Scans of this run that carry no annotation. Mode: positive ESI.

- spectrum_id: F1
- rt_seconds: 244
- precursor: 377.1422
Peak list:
258.0989=999
295.0806=105
259.1014=79
197.0097=49
160.9880=39
277.0718=35
178.9985=34
197.0801=33
313.0952=30
105.0315=27
END

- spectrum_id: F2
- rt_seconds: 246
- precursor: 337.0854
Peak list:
335.2175=999
335.1813=431
163.0710=255
105.0267=245
150.0996=245
177.0954=235
191.1042=235
127.1107=225
147.0173=225
211.1335=225
END

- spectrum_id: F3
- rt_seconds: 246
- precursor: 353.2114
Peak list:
351.2118=999
161.0992=763
235.1360=736
224.1102=710
258.0982=683
163.0710=657
316.1591=657
151.0950=631
229.0541=631
335.0933=631
END

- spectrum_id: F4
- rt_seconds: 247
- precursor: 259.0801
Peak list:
199.1683=999
200.1721=508
163.0746=482
217.0809=456
164.0749=412
106.0370=368
257.2471=316
243.0844=298
169.1255=237
243.1200=237
END

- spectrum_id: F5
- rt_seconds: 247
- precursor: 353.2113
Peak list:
351.2130=999
351.1747=338
351.1373=228
313.7176=220
277.2126=212
165.0854=205
277.1795=205
219.1055=197
141.0430=189
255.1188=189
END

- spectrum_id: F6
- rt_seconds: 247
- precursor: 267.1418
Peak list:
249.1492=999
111.0787=586
211.2202=586
109.0623=565
191.0162=565
155.1018=500
208.1437=500
121.0607=478
184.1513=478
180.0311=456
END

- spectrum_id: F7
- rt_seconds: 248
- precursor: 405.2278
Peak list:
387.2360=999
245.1364=307
369.2252=265
227.1243=260
388.2389=242
217.1406=219
171.0992=145
389.2391=90
189.1098=60
246.1400=58
END

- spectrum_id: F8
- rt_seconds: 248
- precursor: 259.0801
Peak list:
199.1647=999
163.0773=285
217.0793=230
164.0753=195
105.0322=190
236.0868=145
232.0821=140
106.0851=125
197.1204=125
236.0088=125
END

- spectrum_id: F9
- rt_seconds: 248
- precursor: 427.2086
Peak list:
425.2135=999
388.2049=270
413.2353=270
175.1141=261
273.1101=252
319.0717=243
249.1022=225
291.1848=225
185.1136=216
194.1062=216
END

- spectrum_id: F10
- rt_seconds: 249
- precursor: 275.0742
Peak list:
217.0826=999
176.0573=528
145.1024=509
197.0731=471
105.0338=452
187.1099=434
193.9650=434
235.0934=434
256.1044=434
244.1225=415
END

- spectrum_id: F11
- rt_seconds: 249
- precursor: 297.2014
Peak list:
195.1481=999
279.2043=836
280.2066=290
109.1040=143
119.0848=140
146.0690=114
278.2116=111
257.2462=107
207.1458=91
187.1643=88
END

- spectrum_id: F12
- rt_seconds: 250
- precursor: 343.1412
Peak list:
163.0732=999
105.0320=514
164.0764=153
106.0342=78
196.0696=75
179.0615=73
165.0983=71
309.2056=71
137.0996=64
162.8731=64
END

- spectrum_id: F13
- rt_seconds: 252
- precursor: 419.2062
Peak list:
201.1101=999
401.2153=543
273.1676=360
202.1131=204
111.0433=203
402.2189=171
227.1260=82
101.0565=68
274.1734=62
385.2194=56
END

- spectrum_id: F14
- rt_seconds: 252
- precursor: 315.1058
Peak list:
149.0574=999
105.0323=307
313.1646=190
255.1729=77
204.0981=75
178.0917=69
150.0596=66
196.0806=64
220.1043=64
177.0847=62
END

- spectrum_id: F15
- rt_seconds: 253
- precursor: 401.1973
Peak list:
201.1093=999
399.3027=759
229.0887=520
163.0743=500
111.0387=320
129.0536=280
211.0961=280
185.1110=250
208.0740=250
227.1356=250
END

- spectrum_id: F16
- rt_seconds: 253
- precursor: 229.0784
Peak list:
202.0654=999
187.1182=892
209.1554=572
141.0184=546
211.0954=466
186.9558=400
208.1543=373
149.0105=346
171.1015=346
227.1552=346
END

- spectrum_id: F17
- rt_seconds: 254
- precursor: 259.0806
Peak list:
164.0753=999
245.0708=725
163.0787=677
117.0864=483
217.0818=483
257.2395=467
103.0395=419
148.0413=403
231.1140=403
238.9040=403
END

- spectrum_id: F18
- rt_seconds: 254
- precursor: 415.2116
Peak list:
227.1246=999
171.0987=502
397.2182=392
189.1099=339
125.0942=287
153.0900=275
259.0899=185
135.0748=155
398.2248=155
177.0849=143
END

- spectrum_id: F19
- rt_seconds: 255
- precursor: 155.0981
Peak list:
109.0997=999
137.0942=346
110.1018=104
95.0856=80
109.0665=72
119.0835=60
96.0853=57
138.0970=47
105.0675=44
99.0407=35
END

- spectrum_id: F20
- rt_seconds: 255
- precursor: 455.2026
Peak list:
261.1055=999
245.1360=408
229.1263=365
203.1249=312
205.1320=312
453.2708=312
302.1871=290
413.1866=290
417.2338=290
125.0983=279
END

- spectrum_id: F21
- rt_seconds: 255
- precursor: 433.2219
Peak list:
245.1374=999
227.1272=680
415.2318=665
397.2202=258
246.1393=206
416.2348=196
297.0620=169
171.0981=145
398.2215=137
189.1073=120
END

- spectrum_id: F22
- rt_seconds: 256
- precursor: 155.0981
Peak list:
109.1000=999
137.0931=363
110.1045=155
119.0818=128
105.0333=101
109.0633=98
113.1000=86
95.0437=83
129.0181=80
138.0997=77
END

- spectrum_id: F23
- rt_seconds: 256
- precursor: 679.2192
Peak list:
365.1319=999
337.1020=606
366.1365=280
367.1390=144
338.1069=96
413.2189=92
221.1171=88
339.1116=69
677.3652=67
365.1898=63
END

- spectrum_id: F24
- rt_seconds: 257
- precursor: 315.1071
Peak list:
149.0571=999
105.0331=423
106.0356=183
150.0595=137
313.1668=132
177.0882=105
283.1680=83
105.0736=70
107.0475=67
113.1402=67
END

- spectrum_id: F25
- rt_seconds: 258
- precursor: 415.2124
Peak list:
227.1272=999
189.1112=474
171.0992=464
397.2207=363
125.0937=304
228.1293=211
398.2181=146
172.1055=128
217.0789=85
153.0849=79
END

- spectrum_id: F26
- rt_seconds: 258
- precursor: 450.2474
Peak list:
415.2300=999
227.1252=523
245.1354=371
397.2184=224
416.2315=220
398.2174=79
228.1314=77
171.1005=71
246.1384=57
259.0844=56
END

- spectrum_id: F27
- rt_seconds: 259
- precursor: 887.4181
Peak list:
455.2237=999
456.2322=305
471.1860=131
487.1567=91
546.6617=91
624.6896=88
302.0887=85
603.5342=85
827.4441=85
569.2021=82
END

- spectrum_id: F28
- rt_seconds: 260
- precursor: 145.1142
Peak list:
103.0742=999
117.0893=460
109.0991=350
115.0736=300
104.0782=142
101.0972=76
108.9959=74
116.0809=71
129.0209=68
110.1030=55
END

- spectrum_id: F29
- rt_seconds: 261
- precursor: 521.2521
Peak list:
395.1725=999
377.1599=184
396.1719=162
519.3195=134
519.2507=131
219.0884=125
105.0328=119
201.0762=119
335.1777=115
178.9983=109
END

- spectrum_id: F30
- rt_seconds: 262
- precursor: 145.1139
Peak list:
117.0894=999
103.0741=673
115.0732=453
125.0969=312
122.0219=184
117.0713=177
123.0551=177
127.1085=163
99.0447=149
104.0125=149
END

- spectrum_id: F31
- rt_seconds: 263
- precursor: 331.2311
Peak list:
149.0584=999
105.0303=229
295.2241=188
105.0695=90
95.0863=83
150.0632=67
153.0885=67
139.1102=60
215.0865=60
293.2042=60
END

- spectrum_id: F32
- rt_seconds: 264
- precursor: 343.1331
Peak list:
163.0737=999
105.0333=686
164.0772=130
291.1903=98
325.2018=89
211.1303=83
96.0834=74
173.1359=65
207.0884=65
155.1023=60
END

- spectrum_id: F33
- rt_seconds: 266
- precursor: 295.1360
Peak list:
257.2482=999
277.2101=982
274.0812=830
293.1677=711
279.0515=610
277.1770=559
155.1048=525
139.1088=491
178.9987=491
222.0850=491
END

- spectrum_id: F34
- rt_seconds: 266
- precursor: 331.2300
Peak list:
149.0575=999
105.0310=294
295.2265=157
277.2141=146
296.2262=127
234.0975=107
155.1041=98
139.1112=96
294.2079=91
311.2162=89
END

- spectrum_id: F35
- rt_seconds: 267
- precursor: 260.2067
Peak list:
106.0844=999
199.1664=328
197.0841=90
155.9751=87
105.0695=84
244.0913=84
246.0708=84
155.1395=80
107.0885=77
189.0867=74
END

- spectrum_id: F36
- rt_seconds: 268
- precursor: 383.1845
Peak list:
381.2220=999
381.1826=661
163.0735=558
363.2465=543
191.1152=500
380.1850=441
288.1596=411
99.0823=397
109.0665=397
297.1041=397
END

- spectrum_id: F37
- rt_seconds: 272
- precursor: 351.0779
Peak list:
349.1931=999
349.1619=469
177.0888=415
165.1211=330
315.1971=246
151.0730=238
127.0112=215
243.1354=215
234.0731=207
320.1450=207
END

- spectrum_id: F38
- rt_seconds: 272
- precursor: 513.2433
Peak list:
145.1078=999
221.1142=999
361.2757=964
497.2532=964
419.1975=896
461.2788=896
274.0669=861
315.2406=861
323.0768=861
329.2335=861
END

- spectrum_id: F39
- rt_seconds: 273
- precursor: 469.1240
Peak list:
466.2465=999
467.2588=628
261.1057=435
187.0989=384
433.3050=371
273.1396=346
199.1240=333
95.0455=307
183.1223=307
195.0935=307
END

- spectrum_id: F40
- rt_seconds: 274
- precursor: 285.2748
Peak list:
240.2308=999
106.0845=168
163.0710=142
283.1520=132
241.2362=129
219.0880=119
199.0876=99
133.0986=92
101.0592=86
96.9957=79
END

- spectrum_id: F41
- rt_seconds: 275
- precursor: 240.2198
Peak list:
163.0739=999
105.0329=565
164.0751=190
183.1699=148
197.0171=143
106.0316=132
205.1560=132
209.0903=132
161.1320=122
183.0662=122
END

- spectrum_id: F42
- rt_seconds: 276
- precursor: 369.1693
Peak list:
367.1375=999
366.1374=720
167.1055=647
107.0864=543
367.2117=543
337.1971=426
227.0964=397
299.1671=397
151.0266=382
177.1192=382
END

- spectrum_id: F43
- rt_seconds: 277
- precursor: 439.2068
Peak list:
437.2373=999
253.1360=353
307.0311=284
149.1293=264
407.2792=264
139.0736=255
245.0806=255
379.2142=255
437.1776=255
195.1018=245
END

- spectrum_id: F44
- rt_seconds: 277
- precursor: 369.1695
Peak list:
367.1379=999
251.0438=669
367.1982=349
165.0904=281
229.0780=272
177.0530=252
207.0568=252
225.1202=252
237.0726=252
283.1895=242
END

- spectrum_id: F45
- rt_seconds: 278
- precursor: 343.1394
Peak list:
163.0734=999
240.2312=426
105.0319=336
164.0762=106
241.2356=58
199.0594=38
109.0789=33
167.1044=33
237.1523=33
129.0886=30
END

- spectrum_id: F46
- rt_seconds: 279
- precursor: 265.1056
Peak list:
229.0890=999
257.0670=485
185.0104=390
203.0206=348
167.0001=283
147.0304=254
129.0202=238
111.0436=228
101.0576=221
165.0397=202
END

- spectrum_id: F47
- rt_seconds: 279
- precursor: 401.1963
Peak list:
201.1101=999
111.0419=296
183.0970=278
265.1184=193
202.1163=176
255.1614=176
399.2304=146
101.0577=123
273.1711=120
129.0529=100
END

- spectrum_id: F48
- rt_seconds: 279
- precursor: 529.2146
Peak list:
265.1227=999
495.3265=666
336.1598=645
439.1631=645
527.2790=624
275.0805=604
441.1744=562
499.2487=562
371.1639=541
399.1749=541
END

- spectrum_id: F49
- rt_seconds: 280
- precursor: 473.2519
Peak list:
401.2149=999
201.1093=529
111.0419=341
402.2201=164
273.1671=163
101.0582=131
255.1564=113
129.0549=86
183.0993=84
455.2599=75
END

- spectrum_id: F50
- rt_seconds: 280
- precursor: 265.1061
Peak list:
229.0904=999
257.0688=921
185.0091=621
166.9999=495
203.0188=340
129.0237=330
231.0880=330
202.0695=310
221.0288=310
251.0671=262
END

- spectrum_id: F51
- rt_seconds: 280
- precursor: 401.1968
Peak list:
201.1071=999
399.2295=447
265.1156=357
399.3192=333
111.0413=260
165.0956=244
245.1453=219
109.0623=211
97.1014=203
98.1070=203
END

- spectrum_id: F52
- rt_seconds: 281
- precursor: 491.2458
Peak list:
273.1682=999
401.2132=613
473.2711=279
474.2711=267
274.1735=215
201.1086=212
402.2197=152
455.2624=126
111.0410=123
484.7889=111
END

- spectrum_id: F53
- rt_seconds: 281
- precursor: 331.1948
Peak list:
149.0578=999
105.0312=279
171.1011=257
150.0643=78
189.1094=73
279.1917=72
120.9229=62
106.0336=60
261.1794=60
125.0918=53
END

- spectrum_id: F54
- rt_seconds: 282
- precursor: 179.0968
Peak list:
123.0424=999
161.0943=589
162.0983=146
117.0685=125
103.0535=121
124.0461=115
177.0886=115
105.0670=92
160.9883=92
105.0319=84
END

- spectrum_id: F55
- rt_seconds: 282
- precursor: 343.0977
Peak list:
163.0737=999
105.0318=747
240.2311=333
164.0764=178
289.1767=133
341.1884=109
106.0332=104
276.0870=101
161.0892=91
241.2347=81
END

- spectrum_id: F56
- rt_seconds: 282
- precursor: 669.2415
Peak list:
429.1502=999
665.3448=749
253.0685=729
666.3688=707
349.1983=687
267.1598=624
497.7842=624
212.1082=562
351.1895=562
95.0475=541
END

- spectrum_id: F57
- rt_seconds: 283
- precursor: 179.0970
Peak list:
123.0423=999
161.0945=469
105.0316=171
162.0978=119
177.0888=116
117.0690=80
118.0762=73
95.0494=61
170.0471=59
157.0252=50
END

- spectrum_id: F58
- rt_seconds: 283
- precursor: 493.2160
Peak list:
273.1671=999
429.1356=435
401.2166=411
491.2782=370
430.1309=290
473.2759=290
402.2114=242
441.0910=242
478.2098=234
225.0486=218
END

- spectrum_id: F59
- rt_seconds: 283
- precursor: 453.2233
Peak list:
429.1398=999
447.1537=695
227.1264=660
451.2597=606
431.1697=588
451.2247=553
161.0944=517
211.1363=500
419.2504=500
129.0863=481
END

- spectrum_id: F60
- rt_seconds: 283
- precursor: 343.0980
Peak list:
163.0729=999
105.0322=454
240.2321=123
177.0913=92
201.1103=82
327.0689=75
271.0799=73
107.0514=56
241.1368=50
296.1931=50
END

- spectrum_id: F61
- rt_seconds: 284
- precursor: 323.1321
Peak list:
177.0895=999
105.0316=242
201.1107=182
178.0925=138
123.0427=36
195.1000=23
202.1144=22
179.0961=20
101.0591=20
106.0358=17
END

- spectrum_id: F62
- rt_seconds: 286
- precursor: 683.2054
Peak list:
345.1288=999
379.1036=822
365.1337=610
361.0950=356
366.1357=297
239.0557=287
160.9894=268
167.0004=264
178.9986=264
185.0101=261
END

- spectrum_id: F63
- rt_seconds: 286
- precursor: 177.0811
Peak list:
105.0321=999
123.0434=414
170.0471=94
116.9744=90
135.0423=87
175.1376=79
141.0901=72
147.0287=72
135.9472=53
END

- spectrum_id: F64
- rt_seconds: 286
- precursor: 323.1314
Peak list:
177.0890=999
105.0312=402
201.1115=194
178.0909=177
321.2038=71
123.0405=61
106.0350=52
195.0989=52
121.0584=34
173.0469=32
END

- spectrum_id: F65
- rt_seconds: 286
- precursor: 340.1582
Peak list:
177.0891=999
163.0730=340
338.1065=271
105.0325=251
201.1081=152
178.0909=91
195.1031=74
337.1045=60
123.0433=52
335.1253=38
END

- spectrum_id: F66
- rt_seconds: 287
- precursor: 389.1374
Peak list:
387.1705=999
251.0397=876
273.0259=609
177.0894=523
105.0314=352
201.1067=314
291.0386=286
291.1743=238
371.3208=238
147.0775=228
END

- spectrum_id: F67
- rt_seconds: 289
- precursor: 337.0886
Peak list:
335.2156=999
235.1298=155
277.1795=136
189.1304=126
209.1132=116
236.0117=116
261.1399=116
318.0957=116
145.0639=112
217.0298=112
END

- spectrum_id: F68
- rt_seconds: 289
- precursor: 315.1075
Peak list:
149.0581=999
105.0317=282
313.1606=173
150.0602=168
177.0921=99
171.0962=96
279.1824=94
135.0450=69
313.2634=67
152.0643=62
END

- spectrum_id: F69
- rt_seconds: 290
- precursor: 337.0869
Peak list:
335.2174=999
335.1783=170
168.1366=133
211.1277=118
149.0540=114
253.9959=114
257.9816=114
105.0328=109
107.0823=109
230.0572=109
END

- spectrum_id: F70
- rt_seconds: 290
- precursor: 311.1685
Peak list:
237.1116=999
255.1200=416
209.1148=381
238.1112=260
256.1227=210
293.1674=194
210.1190=175
275.2005=167
111.0453=163
265.2102=148
END

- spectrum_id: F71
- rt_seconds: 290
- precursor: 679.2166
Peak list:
365.1338=999
337.1009=392
366.1367=284
288.2905=124
338.1039=113
676.3743=106
429.2574=82
335.2148=74
625.3082=74
677.3694=71
END

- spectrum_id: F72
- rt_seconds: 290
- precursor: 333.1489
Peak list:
149.0578=999
105.0314=204
150.0611=137
106.0345=86
219.0967=51
229.0751=48
253.0620=48
331.1848=48
178.9842=46
121.0979=44
END

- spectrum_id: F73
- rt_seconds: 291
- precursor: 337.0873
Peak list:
335.2168=999
335.1748=642
314.0583=302
318.2269=275
330.6708=257
327.6517=247
97.1014=238
163.0735=238
297.0560=238
241.1770=229
END

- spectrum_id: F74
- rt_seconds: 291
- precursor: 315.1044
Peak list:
149.0570=999
105.0321=289
177.0868=177
313.1638=177
150.0619=156
163.0872=78
225.1441=73
255.1060=71
277.1463=71
178.0916=69
END

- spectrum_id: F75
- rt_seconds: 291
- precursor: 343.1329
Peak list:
163.0739=999
105.0318=470
164.0769=229
279.1923=102
210.0745=93
215.0193=84
327.0654=84
95.0901=80
106.0359=80
323.0686=80
END

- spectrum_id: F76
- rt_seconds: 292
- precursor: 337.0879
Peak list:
335.2122=999
305.2188=908
250.0789=787
295.0309=696
105.0312=666
159.0479=666
167.1404=666
177.0809=666
227.0604=666
243.0858=666
END

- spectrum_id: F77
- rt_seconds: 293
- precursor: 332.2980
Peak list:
149.0573=999
105.0317=364
150.0623=176
279.2289=113
98.9827=81
205.0563=78
189.0347=75
195.9970=75
109.1026=72
120.9230=72
END

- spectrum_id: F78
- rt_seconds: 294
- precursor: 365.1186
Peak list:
363.1769=999
164.0779=205
241.1380=195
191.1014=114
227.1054=107
224.0774=97
226.1177=97
135.1186=87
299.2015=87
312.1594=87
END

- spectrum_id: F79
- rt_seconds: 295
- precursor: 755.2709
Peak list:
548.2294=999
365.1308=915
515.2202=888
195.1142=860
305.0833=777
455.0586=749
142.0743=722
224.0358=722
255.1664=722
462.1091=722
END

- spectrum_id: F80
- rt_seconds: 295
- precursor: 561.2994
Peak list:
543.3135=999
373.2188=739
387.2338=701
227.1259=698
525.3019=596
355.2112=568
374.2223=466
401.2146=389
544.3171=334
369.2220=323
END

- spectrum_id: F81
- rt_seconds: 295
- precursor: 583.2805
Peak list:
581.3256=999
565.3336=729
247.1667=675
253.0747=675
273.0936=675
371.1794=675
571.3008=675
185.0081=648
260.1224=648
185.0487=621
END

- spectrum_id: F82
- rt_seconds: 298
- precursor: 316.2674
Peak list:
149.0581=999
105.0318=284
177.0856=140
280.2610=84
298.2703=77
150.0630=75
95.0862=72
121.1066=68
107.0474=65
151.0667=65
END

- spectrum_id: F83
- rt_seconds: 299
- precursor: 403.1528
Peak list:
401.2116=999
201.1098=911
286.1977=592
163.0717=530
314.1542=274
129.0519=248
209.0930=248
350.1914=248
105.0326=239
189.0401=221
END

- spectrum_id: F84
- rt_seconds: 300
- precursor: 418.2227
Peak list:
401.2145=999
201.1092=473
329.1585=250
402.2169=177
202.1130=159
111.0415=153
129.0521=116
183.1008=97
101.0569=67
330.1550=64
END

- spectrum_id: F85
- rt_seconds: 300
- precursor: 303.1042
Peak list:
301.1415=999
227.1772=189
233.0653=182
159.0992=174
229.0917=174
261.0273=174
127.0009=159
133.1017=159
178.1658=159
187.1070=159
END

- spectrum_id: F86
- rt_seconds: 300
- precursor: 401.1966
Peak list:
201.1102=999
329.1591=266
129.0526=261
183.0977=211
255.1570=187
202.1101=184
163.0722=156
311.1510=151
101.0597=145
105.0309=132
END

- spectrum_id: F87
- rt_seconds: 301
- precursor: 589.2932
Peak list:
401.2149=999
415.2296=889
571.3088=818
227.1250=737
553.2997=659
383.2044=627
213.1101=339
397.2188=244
554.3007=231
402.2162=229
END

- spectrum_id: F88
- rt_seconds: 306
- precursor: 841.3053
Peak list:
131.0824=999
221.1295=820
301.1545=820
505.2841=794
117.0678=743
193.0549=692
257.9560=692
398.0079=692
661.2762=692
245.0692=666
END

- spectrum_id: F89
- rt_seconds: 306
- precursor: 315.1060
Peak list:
149.0576=999
105.0320=262
313.1616=154
150.0605=130
279.2257=99
177.0886=92
277.2115=80
241.1368=73
295.1504=71
258.1061=61
END

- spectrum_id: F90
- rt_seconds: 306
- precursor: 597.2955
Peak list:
595.3526=999
149.0928=517
105.0674=413
365.1253=390
388.2314=379
429.2462=379
233.0673=344
583.3228=333
275.0782=322
337.1100=322
END

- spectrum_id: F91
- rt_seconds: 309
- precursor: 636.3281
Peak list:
201.1094=999
601.3196=767
401.2151=497
273.1664=477
111.0425=410
602.3224=376
129.0519=269
473.2730=205
619.3336=201
291.1783=165
END

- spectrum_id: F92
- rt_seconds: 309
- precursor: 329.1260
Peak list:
149.0580=999
191.1761=406
315.1168=290
275.0825=279
135.1127=243
105.0300=227
153.1264=175
123.1113=155
286.2727=155
193.0688=143
END

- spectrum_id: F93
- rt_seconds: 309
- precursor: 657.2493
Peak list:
257.0682=999
275.0775=858
241.0690=540
457.1814=505
239.0534=458
276.0777=458
293.0891=458
337.0966=435
318.2958=423
386.1274=423
END

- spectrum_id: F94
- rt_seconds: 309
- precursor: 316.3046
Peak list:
149.0585=999
105.0317=444
300.2845=182
106.0364=179
177.0881=147
282.2809=140
150.0634=121
314.3196=102
269.2648=93
242.1228=80
END

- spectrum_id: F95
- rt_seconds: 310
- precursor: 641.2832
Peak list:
639.2957=999
455.2225=742
401.2132=621
602.3219=553
105.0349=540
119.0869=513
469.2506=432
639.3658=418
374.1345=405
603.3318=378
END

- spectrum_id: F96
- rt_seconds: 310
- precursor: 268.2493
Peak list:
214.0787=999
178.0484=932
229.0871=932
177.0689=833
222.0464=833
266.2959=833
108.0887=799
109.0644=799
231.0866=799
161.9963=766
END

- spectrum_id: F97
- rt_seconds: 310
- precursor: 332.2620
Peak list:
149.0575=999
229.0944=337
105.0311=222
191.1763=182
135.1122=135
150.0608=135
147.0341=107
149.0225=103
227.0707=103
153.1313=99
END

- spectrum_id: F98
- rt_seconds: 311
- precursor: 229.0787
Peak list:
227.1973=999
203.0228=938
123.0109=897
185.0070=816
186.9530=652
194.9823=612
220.0823=571
111.0123=550
191.0793=530
157.0246=510
END

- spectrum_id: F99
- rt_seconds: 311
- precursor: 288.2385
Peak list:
106.0848=999
227.1990=560
228.2019=152
270.2374=95
107.0869=53
183.1707=50
88.0767=36
229.2025=33
251.1953=25
96.0834=21
END

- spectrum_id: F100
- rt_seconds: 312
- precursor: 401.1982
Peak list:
201.1106=999
273.1676=281
111.0425=198
255.1577=161
202.1135=104
129.0528=88
101.0580=84
183.1001=79
274.1684=54
END

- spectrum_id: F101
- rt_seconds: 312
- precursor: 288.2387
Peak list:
106.0847=999
227.1990=505
270.2394=157
228.2003=82
271.2424=45
286.2827=41
88.0757=38
107.0879=37
184.1761=36
183.1710=35
END

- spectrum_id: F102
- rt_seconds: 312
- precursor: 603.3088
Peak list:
415.2311=999
227.1259=484
567.3137=441
585.3219=426
397.2193=370
416.2326=234
125.0945=204
153.0883=158
568.3179=153
549.3010=107
END

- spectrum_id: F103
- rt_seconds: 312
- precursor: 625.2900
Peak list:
337.1007=999
227.1276=481
310.2320=456
247.1010=395
293.1795=382
455.2241=382
175.0692=370
397.7145=358
201.0053=333
428.4887=333
END

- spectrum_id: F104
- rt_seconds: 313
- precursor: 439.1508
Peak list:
121.0606=999
411.2087=874
255.1251=724
177.0530=699
196.1251=699
209.1477=699
179.1465=625
237.1473=625
274.0965=625
275.1410=625
END

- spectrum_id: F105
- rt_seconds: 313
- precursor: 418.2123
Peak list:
401.2155=999
402.2184=247
201.1107=44
403.2208=42
273.1646=36
111.0426=19
155.1030=12
404.2141=11
101.0614=11
274.1689=11
END

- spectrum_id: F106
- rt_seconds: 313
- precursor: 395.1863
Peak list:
177.0889=999
105.0317=227
201.1076=180
178.0935=150
273.1655=140
123.0424=99
195.1000=62
195.1225=55
274.1723=51
261.1077=50
END

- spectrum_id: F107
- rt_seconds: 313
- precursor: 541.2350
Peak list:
177.0890=999
498.4839=953
149.0953=906
507.4892=906
539.3244=860
369.2016=767
480.5083=767
243.1231=651
183.1334=581
192.0866=581
END

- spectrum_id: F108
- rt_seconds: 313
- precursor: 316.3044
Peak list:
149.0576=999
150.0587=247
105.0301=118
301.2168=69
133.1017=59
105.0512=51
289.1324=51
151.0633=47
179.0347=47
106.0879=45
END

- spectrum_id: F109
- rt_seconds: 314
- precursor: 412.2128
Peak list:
177.0892=999
105.0319=214
201.1098=154
273.1676=145
178.0927=123
377.1940=116
195.0981=58
378.1979=41
395.2021=31
274.1684=29
END

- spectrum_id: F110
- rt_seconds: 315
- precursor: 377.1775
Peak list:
177.0895=999
105.0313=612
183.0996=187
201.1089=168
178.0912=161
195.0959=116
111.0421=90
255.1577=90
191.1760=89
106.0355=77
END

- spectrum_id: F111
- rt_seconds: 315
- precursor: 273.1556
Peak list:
201.1099=999
111.0432=760
129.0522=647
183.1001=465
101.0582=355
137.0940=135
202.1124=96
184.1027=91
165.0885=88
155.1068=77
END

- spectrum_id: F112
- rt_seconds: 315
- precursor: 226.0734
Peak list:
185.0094=999
105.0322=957
166.9981=537
157.0172=505
199.0567=462
197.0925=430
160.9882=408
141.0179=398
203.0203=398
179.0029=376
END

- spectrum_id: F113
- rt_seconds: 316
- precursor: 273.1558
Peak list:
111.0421=999
129.0527=749
201.1104=574
183.1003=416
101.0586=280
147.0648=171
202.1136=106
184.1058=97
112.0469=70
113.0536=60
END

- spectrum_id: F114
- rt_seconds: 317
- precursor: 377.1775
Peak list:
177.0892=999
191.1786=644
135.1187=313
357.2252=296
157.1177=237
105.0312=201
111.0412=171
343.2614=171
141.1256=160
202.1219=160
END

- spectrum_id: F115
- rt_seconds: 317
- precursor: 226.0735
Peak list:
105.0324=999
127.1084=912
141.0228=890
203.0229=760
209.1541=651
141.0880=586
194.1061=586
116.9938=564
199.0174=564
139.0079=543
END

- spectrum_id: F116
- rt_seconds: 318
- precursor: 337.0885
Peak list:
335.2193=999
275.1310=158
147.1185=152
195.0990=152
335.1549=152
143.1074=146
241.0751=146
296.0768=146
301.1753=146
319.2847=146
END

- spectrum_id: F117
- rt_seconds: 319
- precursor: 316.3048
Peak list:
149.0580=999
255.2302=298
105.0327=196
150.0605=173
177.0893=143
155.1042=102
106.0828=100
106.0382=82
256.2303=53
276.1476=53
END

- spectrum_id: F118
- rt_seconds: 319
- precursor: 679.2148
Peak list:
365.1342=999
337.1025=397
338.1041=243
366.1380=243
677.3783=106
623.3485=94
365.2281=80
261.1526=66
181.0916=59
124.1181=57
END

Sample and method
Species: Homo sapiens
Acquired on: maXis
Study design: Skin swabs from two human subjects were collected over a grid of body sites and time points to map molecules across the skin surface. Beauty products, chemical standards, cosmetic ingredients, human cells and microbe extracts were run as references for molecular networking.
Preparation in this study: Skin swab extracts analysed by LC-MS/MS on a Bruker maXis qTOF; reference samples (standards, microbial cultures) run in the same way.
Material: skin swab
Study: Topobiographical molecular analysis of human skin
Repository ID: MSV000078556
